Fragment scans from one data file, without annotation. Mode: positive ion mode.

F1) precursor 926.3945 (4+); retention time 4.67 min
255.1101=45
267.1091=60
301.0499=100
323.1331=40
773.3600=49
901.4506=43
1190.6346=44
1241.6578=44
2515.1208=52
2717.0359=42

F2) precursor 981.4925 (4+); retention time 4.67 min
301.0386=100
349.1558=36
692.8784=30
944.4493=31
1016.5696=36
1220.6057=34
1240.6721=45
1335.4255=33
1876.6138=38
3194.6694=33

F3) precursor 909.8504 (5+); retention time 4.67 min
444.2299=48
656.3657=55
674.3830=100
833.9866=50
921.3872=49
996.5503=52
1205.4131=49
1213.9493=53
1237.6752=48
1253.1504=54

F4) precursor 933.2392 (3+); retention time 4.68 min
195.0883=57
197.1279=100
201.1248=48
231.1249=65
235.1176=93
240.1344=47
254.1503=48
274.1250=46
285.1313=50
444.2284=50

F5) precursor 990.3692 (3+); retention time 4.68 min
231.1250=68
235.1175=100
237.1360=46
240.1353=59
249.0983=49
254.1491=57
274.1257=51
324.1467=45
426.2107=49
444.2280=60

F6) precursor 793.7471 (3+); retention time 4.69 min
169.0605=55
169.1340=88
173.1281=100
186.0862=69
186.1244=82
197.1277=80
201.1241=52
231.1250=71
235.1176=82
240.1349=64

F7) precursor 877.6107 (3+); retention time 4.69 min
181.0963=31
186.0896=30
186.1250=45
197.1285=74
201.1220=45
235.1178=36
240.1351=53
273.1181=30
301.0330=100
373.1898=36

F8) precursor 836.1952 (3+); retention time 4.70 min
173.1282=87
186.0868=80
186.1246=98
195.0883=63
197.1281=95
201.1246=59
231.1249=73
235.1178=100
237.1364=57
240.1350=59

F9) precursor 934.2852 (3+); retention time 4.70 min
195.0883=55
197.1283=100
231.1248=66
235.1182=97
237.1372=48
240.1353=63
254.1503=56
274.1262=49
285.1320=54
324.1469=49

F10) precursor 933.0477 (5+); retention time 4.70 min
324.1454=62
342.1512=62
358.1703=55
373.1874=58
426.2134=61
444.2281=100
608.3228=58
745.3744=60
756.1364=56
756.3970=66

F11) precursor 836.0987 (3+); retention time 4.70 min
173.1281=99
186.0866=78
186.1246=100
195.0883=57
197.1280=90
201.1246=51
231.1249=77
235.1178=98
237.1368=51
240.1346=61

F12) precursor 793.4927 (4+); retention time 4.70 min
225.0971=45
227.1035=43
231.1250=68
235.1177=100
237.1354=42
240.1351=73
254.1505=47
285.1325=47
324.1440=45
444.2272=43

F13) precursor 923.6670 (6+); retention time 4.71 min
823.3848=68
1011.4741=100
1025.5006=94
1065.8561=87
1129.5792=85
1245.6598=97
2813.3284=89

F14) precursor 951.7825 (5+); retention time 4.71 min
342.1540=68
444.2299=79
749.1479=69
755.8845=100
756.3756=93
1060.0526=72
1135.5530=64
1146.4342=69
1320.2587=69
1386.1774=70

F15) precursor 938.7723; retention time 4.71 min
426.2126=68
444.2299=100
543.2928=48
646.3016=43
745.3762=53
774.4000=60
797.3856=63
805.3734=42
900.4636=42
927.4518=47

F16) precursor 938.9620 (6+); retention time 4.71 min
426.2126=74
444.2299=100
849.3995=59
1036.5172=70
1130.5579=61
1264.6100=59
1279.1693=59
1385.6788=67
1479.2615=60
4658.2524=59

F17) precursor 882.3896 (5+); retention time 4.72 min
324.1463=63
342.1518=70
358.1714=71
373.1883=66
426.2122=64
444.2286=100
745.4012=53
756.1339=54
756.3757=54
858.4616=51

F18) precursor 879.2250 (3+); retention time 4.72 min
186.0869=51
186.1250=57
195.1148=46
197.1285=76
201.1220=58
226.1193=50
235.1178=76
237.1354=44
240.1351=52
301.0442=100

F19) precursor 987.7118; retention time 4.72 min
488.2402=76
542.2341=73
756.1300=100
834.4004=95
975.4792=90

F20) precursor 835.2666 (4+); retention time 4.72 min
231.1249=68
235.1178=100
237.1368=55
240.1346=61
249.0993=43
254.1504=49
274.1254=49
285.1308=51
324.1468=53
444.2291=55

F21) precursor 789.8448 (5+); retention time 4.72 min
282.7768=31
301.0443=100
331.8547=37
618.9288=35
1032.8373=49
1104.0198=38

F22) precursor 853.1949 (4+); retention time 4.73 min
240.1351=100
241.0806=56
259.0930=46
301.0443=60
309.1206=46
311.1728=47
326.1471=48
343.1686=47
386.2379=48
457.2754=84

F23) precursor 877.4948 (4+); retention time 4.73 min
240.1351=54
267.1091=36
284.1293=49
301.0443=100
302.1519=30
373.1898=35
444.2299=39
873.4159=36
1112.8540=37

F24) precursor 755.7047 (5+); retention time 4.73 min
274.1239=54
283.1396=63
285.1345=73
301.0498=94
358.1725=55
373.1898=86
444.2299=100
941.4651=61
1183.5657=48
1286.6177=49

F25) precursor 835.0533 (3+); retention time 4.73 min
173.1282=85
186.0865=80
186.1248=84
195.0883=56
197.1280=89
231.1249=68
235.1178=100
240.1347=56
285.1314=49
324.1468=48

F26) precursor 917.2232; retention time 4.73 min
571.7863=78
588.6172=100
731.4193=84
808.3998=92

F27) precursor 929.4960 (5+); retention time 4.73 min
325.1881=82
331.3491=77
433.7353=74
634.3353=80
751.3760=95
1171.9806=88
1190.5906=100
1437.7101=100

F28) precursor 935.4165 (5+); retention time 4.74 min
324.1456=73
342.1540=76
358.1725=68
426.2126=84
444.2299=100
608.3067=71
745.3762=62
942.4583=46
1265.6244=70
1283.6503=58

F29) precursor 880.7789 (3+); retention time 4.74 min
186.0864=74
186.1243=100
195.0883=50
197.1278=100
201.1241=49
231.1248=71
235.1175=87
237.1362=53
240.1345=53
444.2276=50

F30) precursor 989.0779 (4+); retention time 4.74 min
301.0218=100
301.0555=65
324.1456=45
747.6094=47
1173.9211=47
1177.1228=58
1330.9836=53
1840.3208=50
2235.0352=51
3776.1729=54

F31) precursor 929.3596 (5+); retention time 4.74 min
324.8484=66
569.9414=73
842.4270=77
859.6158=78
882.4355=83
1150.4451=90
1172.0237=83
1243.5858=100
1466.7598=93

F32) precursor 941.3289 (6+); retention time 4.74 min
535.2272=82
639.3036=89
823.3594=87
968.4852=92
993.4841=95
1005.4919=89
1029.4958=83
1110.5461=100
1163.4988=93
1165.5892=86

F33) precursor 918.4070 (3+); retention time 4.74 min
195.0884=60
197.1285=100
201.1251=83
209.1406=76
225.0971=67
231.1250=71
235.1178=94
240.1351=75
254.1505=81
301.0218=71

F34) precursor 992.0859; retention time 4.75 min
426.2134=81
444.2274=100
543.2928=51
731.3766=59
745.3760=46
756.1299=59
756.3795=87
756.6435=62
781.4105=49
858.4534=54

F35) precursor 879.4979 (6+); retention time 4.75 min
373.1898=73
426.2126=54
444.2299=100
520.2493=59
608.3068=60
639.3036=53
755.8845=52
858.4536=61
980.5026=63
1069.5264=64

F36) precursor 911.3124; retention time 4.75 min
609.3227=81
756.3756=100

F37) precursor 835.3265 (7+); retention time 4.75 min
426.2137=81
444.2273=100
520.2495=55
543.2986=55
608.3104=67
731.3810=46
745.3768=54
756.3826=65
858.4619=65
924.4202=46

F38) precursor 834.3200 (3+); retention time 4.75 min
173.1280=94
186.0867=76
186.1246=90
195.0883=63
197.1278=88
201.1243=59
231.1249=79
235.1175=100
240.1347=67
254.1494=55

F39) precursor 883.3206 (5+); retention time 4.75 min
324.1456=89
342.1540=77
358.1706=100
373.1898=63
426.2125=87
444.2299=86
520.2493=55
543.2928=64
608.3228=64
756.3755=59

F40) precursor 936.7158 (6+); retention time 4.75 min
426.2126=86
444.2299=100
543.2928=53
568.3090=52
700.3588=66
745.3980=58
755.8845=70
756.3979=85
807.3891=53
1107.5328=64

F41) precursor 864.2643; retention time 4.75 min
451.2267=80
588.6326=100

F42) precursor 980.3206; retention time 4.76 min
431.3788=100
539.1030=95

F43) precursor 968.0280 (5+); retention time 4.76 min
444.2299=83
910.4370=77
1165.5038=66
1197.5892=77
1257.2080=78
1291.2874=91
1375.7653=65
1433.7972=82
1636.3673=85
1653.1951=100

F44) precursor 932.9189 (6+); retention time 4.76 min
426.2124=69
444.2278=100
543.2964=51
608.3082=57
745.3763=59
755.8923=52
756.1343=63
756.3994=64
756.6392=51
858.4613=52

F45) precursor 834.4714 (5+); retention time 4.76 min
301.1507=51
324.1467=66
342.1521=59
358.1690=76
373.1871=64
426.2220=64
444.2272=100
543.2938=69
608.3219=87
858.4614=58

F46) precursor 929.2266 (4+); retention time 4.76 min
277.1154=26
301.0386=100
342.1540=24
603.8061=25
896.4451=25
1806.4711=30

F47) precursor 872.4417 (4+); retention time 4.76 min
252.3249=42
301.0499=97
450.8565=43
521.6918=42
734.2090=44
1086.0874=100
2375.1443=50
2436.0615=54
2745.3826=50

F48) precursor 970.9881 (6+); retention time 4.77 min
543.2793=60
926.4218=63
1007.1369=100
1071.0299=86
1076.0898=73
1323.6124=81
4660.6426=97

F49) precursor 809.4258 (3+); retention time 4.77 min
169.1320=80
173.1283=58
183.1491=57
184.0732=100
197.1285=52
199.1072=68
240.1350=48
280.1660=55
301.0161=87
301.0554=92

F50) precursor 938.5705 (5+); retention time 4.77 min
342.1540=96
372.1857=81
373.1898=78
780.8950=72
979.4816=78
1042.8511=76
1086.5101=79
1137.5685=100
1163.5414=82
1341.2596=81

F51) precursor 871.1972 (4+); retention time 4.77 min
240.1351=26
259.0930=27
301.0330=100
473.2273=32
528.3163=38
882.4636=38
1008.6483=31

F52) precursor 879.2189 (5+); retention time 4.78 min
301.0330=100
342.1540=40
835.4104=42
897.7142=39
901.4797=45
1020.5128=44
1085.8185=40
3523.5549=37
4122.0947=44
4300.1128=44

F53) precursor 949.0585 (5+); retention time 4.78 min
790.3741=78
1060.1267=78
1076.9241=77
1190.5906=90
1311.2924=100
1867.5704=91

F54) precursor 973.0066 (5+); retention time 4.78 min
390.6512=75
482.6600=86
717.3967=82
769.4958=85
778.3945=100
877.3641=82
1380.1581=99
1563.5667=96

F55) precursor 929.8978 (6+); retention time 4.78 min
383.1921=87
444.2299=100
722.3522=89
756.6213=98
854.0425=100
1143.3153=96
1361.6863=90

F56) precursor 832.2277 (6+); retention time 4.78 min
355.0710=100
373.1821=50
645.3150=66
966.1599=62
996.5165=61
2089.8384=70
2273.1753=77

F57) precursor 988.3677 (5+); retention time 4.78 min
858.8588=68
895.4375=79
906.4689=74
1304.6401=78
1384.6274=100
1450.9089=79
3429.8179=74

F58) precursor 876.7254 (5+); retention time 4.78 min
301.0330=100

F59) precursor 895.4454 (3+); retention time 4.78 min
186.0869=56
186.1223=65
195.0884=45
197.1285=54
201.1220=49
212.1401=46
226.1193=75
235.1217=54
237.1355=44
301.0274=100

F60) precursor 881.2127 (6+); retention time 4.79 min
373.1876=65
426.2121=66
444.2282=100
543.2997=58
608.3244=66
731.3749=55
745.3980=72
755.8912=50
756.3812=59
858.4567=71

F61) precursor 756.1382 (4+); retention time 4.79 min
226.1193=55
231.1250=86
235.1178=91
240.1351=94
260.1438=56
274.1239=60
285.1345=74
301.0274=81
426.2125=66
444.2299=100

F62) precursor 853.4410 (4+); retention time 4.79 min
240.1341=100
241.0806=31
301.0274=82
309.1206=35
326.1407=31
364.1477=30
365.1495=30
368.2325=30
454.2047=30
457.2754=53

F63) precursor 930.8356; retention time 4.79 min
835.4104=78
883.4212=100

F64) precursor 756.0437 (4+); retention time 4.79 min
231.1250=62
235.1178=100
237.1355=56
240.1351=80
249.0990=63
260.1438=44
274.1239=53
301.0162=46
301.0554=59
444.2299=53

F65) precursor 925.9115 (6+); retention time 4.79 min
602.9628=63
643.0159=60
821.3848=58
848.4172=57
923.9144=100
927.4821=85
937.3543=72
1052.4978=58
1515.2689=67
1615.1165=74

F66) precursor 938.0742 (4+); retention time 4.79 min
260.1393=48
273.1181=63
285.1345=64
301.0218=100
342.1540=70
426.2126=47
444.2299=51
1290.5902=46
1340.6798=45
1615.7438=59

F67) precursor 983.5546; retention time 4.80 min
515.6056=100

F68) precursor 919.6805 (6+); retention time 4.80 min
451.2164=92
556.2722=88
694.3295=82
915.4711=87
946.4465=77
956.0842=95
1105.8335=100
1192.6218=92
1231.0179=94
2566.3987=96

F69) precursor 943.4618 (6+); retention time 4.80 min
444.2299=100
616.3090=58
978.4952=78
1000.4794=69
1373.2489=68
1552.8041=76
2125.1494=68
4499.2979=73

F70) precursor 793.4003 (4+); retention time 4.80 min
231.1250=61
235.1176=100
237.1355=47
240.1341=94
254.1505=45
260.1438=46
273.1181=44
285.1318=59
358.1724=44
444.2308=55

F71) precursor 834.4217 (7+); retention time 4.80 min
426.2128=79
444.2275=100
543.3015=61
608.3101=64
745.3783=69
755.8935=67
756.1346=71
756.3748=62
858.4624=69
924.4289=57

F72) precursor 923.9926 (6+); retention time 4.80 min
813.4072=71
916.3341=75
916.5425=100
1089.7083=73
1179.0763=81
1318.7151=80

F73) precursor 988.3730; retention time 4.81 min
821.4100=100
916.5425=84

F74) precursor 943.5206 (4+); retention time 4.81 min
267.1091=53
274.1288=33
300.1547=34
301.0274=100
794.3727=35
915.7388=47
916.4532=34
1148.5624=54
1431.0619=47
1720.7921=36

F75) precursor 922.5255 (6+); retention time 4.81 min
954.5944=100
1168.9714=72
1344.0059=78
4302.5356=70
4304.6572=77

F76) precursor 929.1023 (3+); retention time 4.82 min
197.1285=72
199.1072=28
201.1251=45
213.0886=44
226.1193=29
235.1178=56
237.1355=39
301.0330=100
450.2302=29
1546.3866=32

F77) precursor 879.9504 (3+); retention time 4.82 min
186.0869=100
186.1250=85
195.0884=68
197.1285=86
201.1251=63
231.1250=92
235.1178=97
237.1354=67
240.1350=83
301.0498=69

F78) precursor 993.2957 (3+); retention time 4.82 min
225.0971=56
226.1193=51
231.1250=76
235.1178=100
237.1372=71
240.1351=65
254.1494=81
285.1345=67
301.0330=51
324.1455=66

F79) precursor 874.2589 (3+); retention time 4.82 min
183.1491=42
186.0869=52
186.1223=52
201.1220=50
213.0853=47
235.1178=65
237.1355=44
249.0990=39
284.1241=45
301.0386=100

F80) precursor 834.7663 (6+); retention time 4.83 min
358.1715=69
373.1855=55
426.2127=74
444.2282=100
543.3002=53
608.3106=70
707.3623=53
745.3805=60
756.3762=48
858.4623=68

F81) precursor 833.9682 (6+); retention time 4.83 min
342.1512=62
358.1712=62
373.1895=59
426.2145=60
444.2265=100
608.3084=57
707.3483=62
745.3972=62
756.3757=73
858.4612=66

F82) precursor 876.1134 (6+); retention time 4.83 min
369.4034=63
387.3076=61
427.3010=70
444.2299=72
465.5529=64
483.2867=71
526.0424=63
632.7604=70
1221.2469=81
2605.0723=100

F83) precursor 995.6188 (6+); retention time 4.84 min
426.2126=82
543.2928=87
577.3006=75
731.3556=93
749.4121=66
780.8950=100
886.4450=69
1219.5992=99
1280.2505=72
1476.6997=80

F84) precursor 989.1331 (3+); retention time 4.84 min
213.0853=73
226.0828=92
226.1193=97
227.1008=71
235.1178=61
240.1351=86
244.0902=100
254.1505=84
301.0162=100
301.0498=94

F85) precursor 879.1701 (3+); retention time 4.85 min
186.1250=39
197.1285=40
213.0886=41
225.0971=42
235.1178=66
240.1351=61
301.0442=100
358.1724=33
426.2125=42
698.2940=38

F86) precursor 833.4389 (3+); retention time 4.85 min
173.1283=87
184.0732=56
186.1223=100
197.1285=62
201.1220=64
226.1193=80
231.1250=52
235.1217=69
240.1350=58
301.0442=98

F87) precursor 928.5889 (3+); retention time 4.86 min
195.1118=48
226.1193=72
235.1178=42
237.1355=44
249.1032=45
301.0498=100
373.1975=46
383.9824=43
1143.6057=53
1304.6400=42

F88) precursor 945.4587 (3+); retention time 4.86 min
197.1285=56
201.1251=47
212.1036=48
225.0971=44
235.1178=54
239.1117=43
240.1351=47
301.0106=71
301.0554=100
324.1456=50

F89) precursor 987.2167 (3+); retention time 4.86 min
217.0808=49
226.1157=52
235.1178=57
240.1351=62
244.0943=38
301.0442=100
869.2466=39
931.4365=40
1251.1050=44
2057.0012=40

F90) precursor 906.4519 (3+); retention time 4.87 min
197.1285=57
199.1072=34
201.1251=45
213.0853=33
226.1558=31
265.7459=38
301.0274=100
313.9967=33
971.4686=34
1683.1077=42

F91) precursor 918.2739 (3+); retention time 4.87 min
195.0884=76
197.1285=95
201.1220=83
225.0971=49
226.1193=41
231.1250=52
235.1178=84
240.1351=53
301.0274=100
1062.8367=41

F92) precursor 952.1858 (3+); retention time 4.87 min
197.1285=55
226.1193=70
231.1250=75
235.1217=80
237.1355=56
301.0162=100
301.0554=57
525.3694=70
1110.5460=73
2002.8126=52

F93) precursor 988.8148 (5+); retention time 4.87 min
751.3981=71
845.4273=92
920.4872=73
1025.2186=89
1298.8420=85
1367.6936=87
1464.7115=100
3046.3291=91

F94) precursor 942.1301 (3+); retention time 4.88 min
195.0884=67
197.1285=49
201.1220=59
226.1193=51
231.1250=58
235.1178=76
237.1315=51
240.1351=68
284.1241=69
301.0386=100

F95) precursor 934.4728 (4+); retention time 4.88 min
260.1423=60
266.1246=58
267.1068=57
273.1184=59
274.1265=73
285.1306=81
324.1464=75
342.1511=69
358.1729=60
444.2294=100

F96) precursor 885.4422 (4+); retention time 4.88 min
254.1505=42
270.1100=30
301.0330=100
302.1519=25
324.1456=43
409.1718=25
543.3065=27
692.3304=26
1027.5129=26
1075.5596=26

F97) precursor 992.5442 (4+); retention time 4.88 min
273.1187=80
274.1255=97
283.1395=57
285.1310=89
324.1467=100
342.1518=84
373.1870=77
426.2139=96
444.2279=100
731.3760=64

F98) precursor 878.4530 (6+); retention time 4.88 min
384.1926=68
878.4531=100
989.3623=78
1337.1035=78
1909.4148=74
2287.9062=76
4225.1284=82
4409.6221=77

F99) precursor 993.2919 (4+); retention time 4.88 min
273.1181=80
274.1239=86
285.1345=99
301.0498=73
301.1508=68
324.1456=78
342.1540=100
373.1898=88
756.3755=69
927.4518=69

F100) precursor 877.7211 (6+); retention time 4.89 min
892.9402=73
1085.0507=80
3918.8435=76
4401.7744=100

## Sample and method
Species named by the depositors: Rattus norvegicus
Instrument: Thermo Q Exactive HF-X Orbitrap
This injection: method: positive ion mode, reversed phase HSS T3; material: Rat H9C2 cell line; chromatography: Reversed phase; ACQUITY UPLC HSS T3 (100 x 2.1mm,1.8um)
Dataset: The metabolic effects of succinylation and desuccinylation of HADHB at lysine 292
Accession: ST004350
